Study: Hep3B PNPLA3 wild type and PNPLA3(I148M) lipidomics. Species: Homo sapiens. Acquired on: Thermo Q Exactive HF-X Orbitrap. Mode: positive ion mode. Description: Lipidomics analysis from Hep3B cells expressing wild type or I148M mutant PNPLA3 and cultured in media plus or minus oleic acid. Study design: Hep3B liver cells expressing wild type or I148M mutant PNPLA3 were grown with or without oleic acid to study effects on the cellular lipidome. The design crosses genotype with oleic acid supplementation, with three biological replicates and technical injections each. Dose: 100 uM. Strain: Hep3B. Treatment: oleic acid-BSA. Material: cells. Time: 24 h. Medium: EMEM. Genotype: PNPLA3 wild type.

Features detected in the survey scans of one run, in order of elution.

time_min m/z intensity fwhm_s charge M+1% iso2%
20.97 898.634 4.1e6 4 - - -
20.97 883.101 3.9e6 4 - - -
20.97 1742.535 2.7e6 4 1 113 82
20.97 884.089 2.7e6 4 - - -
20.97 589.519 2.5e6 8 1 45 -
20.97 899.651 2.5e6 4 - - -
20.97 658.595 2.1e6 15 - - -
20.97 967.880 2.1e6 10 - - -
20.97 1590.420 1.9e6 4 1 66 -
20.97 222.951 1.2e6 4 - - -
20.98 683.656 1.6e6 18 - - -
20.98 808.773 9.0e5 5 - - -
20.98 282.279 8.3e5 14 - - -
20.98 239.148 5.8e5 7 - - -
20.99 716.633 5.6e6 5 1 45 -
20.99 885.730 5.4e6 6 1 54 28
20.99 1564.405 3.0e6 6 1 50 -
20.99 857.416 2.8e6 5 - - -
20.99 663.453 2.2e6 16 - - -
20.99 274.274 2.2e6 61 - - -
20.99 666.601 2.2e6 26 - - -
20.99 1716.527 1.9e6 4 - - -
20.99 873.296 1.7e6 4 - - -
20.99 216.196 1.6e6 5 - - -
20.99 704.630 1.3e6 15 - - -
20.99 216.447 1.0e6 4 - - -
20.99 216.452 9.4e5 4 - - -
21.01 1011.832 4.8e6 5 - - -
21.01 563.503 3.5e6 8 1 44 -
21.01 718.645 3.1e6 25 - - -
21.01 872.279 2.6e6 5 - - -
21.01 684.611 2.5e6 22 - - -
21.01 580.537 2.0e6 5 - - -
21.01 858.407 1.7e6 5 - - -
21.01 217.104 9.2e5 7 - - -
21.01 628.498 8.5e5 6 - - -
21.03 952.832 5.3e6 5 1 67 -
21.03 1012.837 4.9e6 5 1 35 -
21.03 1685.552 3.7e6 5 1 153 109
21.03 894.810 3.3e6 4 1 64 18
21.03 1062.904 2.2e6 5 1 54 -
21.03 1027.808 1.7e6 5 1 86 -
21.03 725.687 1.5e6 10 - - -
21.03 419.315 1.3e6 14 - - -
21.03 537.487 1.1e6 6 - - -
21.03 512.415 9.7e5 5 - - -
21.03 686.657 7.7e5 5 - - -
21.04 933.787 3.6e6 5 - - -
21.04 859.714 1.8e6 4 - - -
21.04 666.657 1.8e6 20 - - -
21.04 630.618 1.6e6 4 - - -
21.04 949.760 1.3e6 4 - - -
21.04 707.603 1.2e6 11 - - -
21.06 745.655 6.0e6 18 1 50 -
21.06 723.601 4.1e6 14 1 50 -
21.06 1001.793 3.8e6 5 - - -
21.06 1036.889 3.8e6 5 1 78 -
21.06 729.657 2.1e6 13 - - -
21.06 759.672 1.8e6 17 - - -
21.06 664.456 1.3e6 6 - - -
21.07 994.877 2.6e6 4 - - -
21.07 313.321 1.9e6 20 - - -
21.07 565.565 7.7e5 5 - - -
21.08 1893.681 3.7e6 4 1 128 -
21.08 614.483 1.6e6 8 - - -
21.10 971.878 4.2e6 6 - - -
21.11 972.894 6.2e6 5 1 51 -
21.11 205.070 4.7e6 4 - - -
21.11 204.965 3.6e6 4 - - -
21.11 1867.662 3.4e6 4 1 133 -
21.11 913.820 3.0e6 4 - - -
21.11 931.361 3.0e6 4 1 75 -
21.11 232.958 2.5e6 5 - - -
21.13 204.959 6.4e6 4 - - -
21.13 214.395 5.8e6 11 - - -
21.13 204.847 5.2e6 4 - - -
21.13 923.585 5.1e6 4 - - -
21.13 940.226 5.0e6 6 - - -
21.13 232.707 3.9e6 5 - - -
21.13 232.714 3.8e6 5 - - -
21.13 204.853 2.9e6 4 - - -
21.13 232.965 2.5e6 5 - - -
21.13 931.313 1.8e6 4 - - -
21.14 202.068 5.9e6 4 - - -
21.14 201.957 5.0e6 4 - - -
21.14 1870.676 4.2e6 6 - - -
21.14 202.180 4.0e6 4 - - -
21.14 1823.611 3.4e6 5 - - -
21.14 202.074 3.4e6 4 - - -
21.14 201.962 2.7e6 4 - - -
21.14 302.788 2.2e6 13 - - -
21.16 302.794 1.6e6 12 - - -
21.17 928.830 7.4e6 4 - - -
21.17 896.922 7.0e6 6 - - -
21.17 912.845 6.8e6 6 - - -
21.17 1797.589 6.8e6 5 - - -
21.17 897.914 4.4e6 6 - - -
21.17 946.873 3.6e6 5 - - -
21.17 226.210 3.4e6 6 - - -
21.17 925.762 3.3e6 7 - - -
